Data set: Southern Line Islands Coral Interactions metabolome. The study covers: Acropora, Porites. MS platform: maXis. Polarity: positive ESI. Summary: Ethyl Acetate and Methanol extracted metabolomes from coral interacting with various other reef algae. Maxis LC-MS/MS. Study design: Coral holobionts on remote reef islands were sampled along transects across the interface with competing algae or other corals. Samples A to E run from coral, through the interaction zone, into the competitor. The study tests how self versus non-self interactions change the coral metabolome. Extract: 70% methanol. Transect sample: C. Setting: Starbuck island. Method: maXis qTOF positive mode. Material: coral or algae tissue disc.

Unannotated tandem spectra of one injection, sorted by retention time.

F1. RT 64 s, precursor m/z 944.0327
strong (>30%): 856.5966 107.9720 628.0776 813.7650 730.6869 764.6887 766.8918 821.2427 924.8304 789.9811 858.5667 817.6589

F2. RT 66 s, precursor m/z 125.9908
strong (>30%): 95.0600

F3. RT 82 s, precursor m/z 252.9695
strong (>30%): 234.9486 216.9363 198.9235
medium (5-30%): 112.9207 142.1371 199.9330 116.9298 218.8858 235.9485 178.0312 146.9539 165.8990 236.9444 171.0762

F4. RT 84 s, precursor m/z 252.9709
strong (>30%): 198.9276 234.9483 216.9365 132.1006 134.0568 200.9247 119.0484 174.0015 176.9571 177.9062 149.1454 151.0034 168.9221
medium (5-30%): 138.8718

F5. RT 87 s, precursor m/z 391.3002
strong (>30%): 149.0223 291.1215 150.0345 284.3423 118.1316
medium (5-30%): 249.9862 312.9127 354.8748 315.8488 173.9648 274.9763 184.9839 352.8771 302.9416

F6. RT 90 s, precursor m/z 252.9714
strong (>30%): 198.9280 234.9488 152.9569 217.9445
medium (5-30%): 216.9422 176.9123 183.9054 199.9211 137.0602 150.9204 168.9016 159.9720 213.1929 216.9173

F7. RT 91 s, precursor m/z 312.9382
strong (>30%): 276.9030 242.9032 249.2254 275.9014 255.0913 195.0661 260.9097 229.8532 267.0571 167.0237 294.9922 245.1169 133.0632 294.9223

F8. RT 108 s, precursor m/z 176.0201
strong (>30%): 156.9637 138.9511 148.9559
medium (5-30%): 124.9706 97.9712 140.9546 122.9497 139.9517 157.9643 155.0882 105.0469 120.9540 106.9958 140.9719

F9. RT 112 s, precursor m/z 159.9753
strong (>30%): 144.0848 156.1062 88.0714 98.9599 101.9468 102.0897 104.0680 98.0955 114.9602 106.9918 116.9746
medium (5-30%): 89.9397 143.9796 125.0019

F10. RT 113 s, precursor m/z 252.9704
strong (>30%): 234.9502 198.9275 203.9293 183.9134 146.9635 139.9576 184.9703 180.9108 165.9038 191.9181 217.9414 134.9386 151.0255 238.2478

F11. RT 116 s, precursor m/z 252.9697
strong (>30%): 198.9305 216.9391
medium (5-30%): 199.9286 184.9841 105.0532 234.9456 169.1010 183.9083 195.0802 168.9794 200.9250 218.9301 232.9690 100.9868

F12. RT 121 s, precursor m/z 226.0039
strong (>30%): 98.9649 156.9730 174.9839 104.9644 120.9498 150.9621 138.9665 185.9708 184.9689 93.0717 209.0950 105.9589 145.9520 166.9541

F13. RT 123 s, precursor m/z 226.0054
strong (>30%): 138.9612 120.9541 114.9554 116.9341 144.9390 176.9891 184.9705 155.0488 118.9678 146.9129 157.9720 178.9034 117.9630 153.1045

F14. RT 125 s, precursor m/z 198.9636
strong (>30%): 174.9712 138.9505 156.9633 158.9658 144.1156 134.9401 87.9369 120.9495 157.9542 116.9777 142.9734 122.9474
medium (5-30%): 175.9682 179.0362

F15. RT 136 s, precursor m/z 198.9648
strong (>30%): 138.9510 156.9640 174.9702 152.9557 140.9588 176.9744 120.9496 158.9705 111.9856 141.9970 130.9707 175.9723
medium (5-30%): 151.0255 99.0539

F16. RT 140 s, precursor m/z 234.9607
strong (>30%): 134.9362 161.9567 193.9722 212.1565 179.9937 213.9374 154.9842 166.9561 152.9492 199.9244 165.9552 195.9565 210.9233 198.9265

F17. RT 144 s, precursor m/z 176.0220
strong (>30%): 116.9766 156.9620 158.9742 142.9879 132.9622 158.9566 139.9483 125.0010 124.0757 138.9524 157.0203 157.9594 120.9526 133.9302

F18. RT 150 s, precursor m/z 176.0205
strong (>30%): 156.9622 138.9519
medium (5-30%): 124.9820 125.9943 155.9747 158.0722 103.0514 139.9497 97.9557 106.9906 120.9607 92.0473 119.9515 151.9492

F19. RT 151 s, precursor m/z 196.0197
strong (>30%): 174.9693 138.9541 125.0198 156.9656 118.9465 120.9553 110.0084 123.0139 108.9629 111.9310 166.9647
medium (5-30%): 152.9494 122.9499 136.9298

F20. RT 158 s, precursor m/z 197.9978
strong (>30%): 174.9716 138.9509 156.9643 175.9709 124.9706 140.9469 158.9696 194.9853 122.9465 152.9502 110.9580
medium (5-30%): 178.9724 174.9506 112.0298

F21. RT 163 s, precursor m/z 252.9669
strong (>30%): 234.9490 216.9422 199.9233 198.9314 158.9240 109.9498 165.0157 147.9666 245.9215 218.9358 167.9149 183.9104 217.9326
medium (5-30%): 185.2033

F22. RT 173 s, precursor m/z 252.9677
strong (>30%): 198.9313 234.9467 216.9402 221.9025
medium (5-30%): 173.9308 136.9248 136.9786 214.9547 200.9208 121.0920 199.9330 218.9417 138.9728 235.9435

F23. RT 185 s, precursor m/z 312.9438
strong (>30%): 294.9150 183.0806 256.8811 208.8964 225.8905 261.9590 164.9212 279.0180 136.9694 161.0968 276.9094 278.9020 270.9222 219.9059

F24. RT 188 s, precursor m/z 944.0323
strong (>30%): 719.6847 510.3032 743.7338 832.6456 726.7393 824.6359 777.7402
medium (5-30%): 113.0690

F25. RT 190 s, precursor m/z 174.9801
strong (>30%): 138.9530 120.9521 157.9622 156.9624 106.9838 158.9569 158.9774 122.9457 97.9755 88.9536 132.9602 89.9494
medium (5-30%): 120.9214 149.0413

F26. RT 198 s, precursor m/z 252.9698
strong (>30%): 234.9520 216.9407 178.9090 198.9283 252.9727 149.9466 199.9308 140.0310 152.9471 196.9334 182.9757 209.9249
medium (5-30%): 217.9214 154.9821

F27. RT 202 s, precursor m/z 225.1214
strong (>30%): 138.9633 156.9690 199.9273 118.0342 164.9722 110.0876 98.9608 101.9490 128.9084 184.9649 121.9542 115.9653 116.9728 140.9601

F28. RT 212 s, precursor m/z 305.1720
strong (>30%): 116.1068 233.1356 224.9816 191.9318 265.9099 225.9080 232.9989 128.0150 162.9409 158.9012 281.9575 133.0975 260.9416 141.9851

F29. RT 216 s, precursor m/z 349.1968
strong (>30%): 205.1307 219.9384 186.1255 297.9088 324.8942 123.0779 121.0658 256.8891 330.1496 278.8684 189.0834 229.0755

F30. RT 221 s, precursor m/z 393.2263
strong (>30%): 149.0253 359.8958 302.1418 160.9880 336.9027 389.0544 299.8628 247.0150 268.3302 207.1279 231.0889 310.3864 287.9008 307.2106
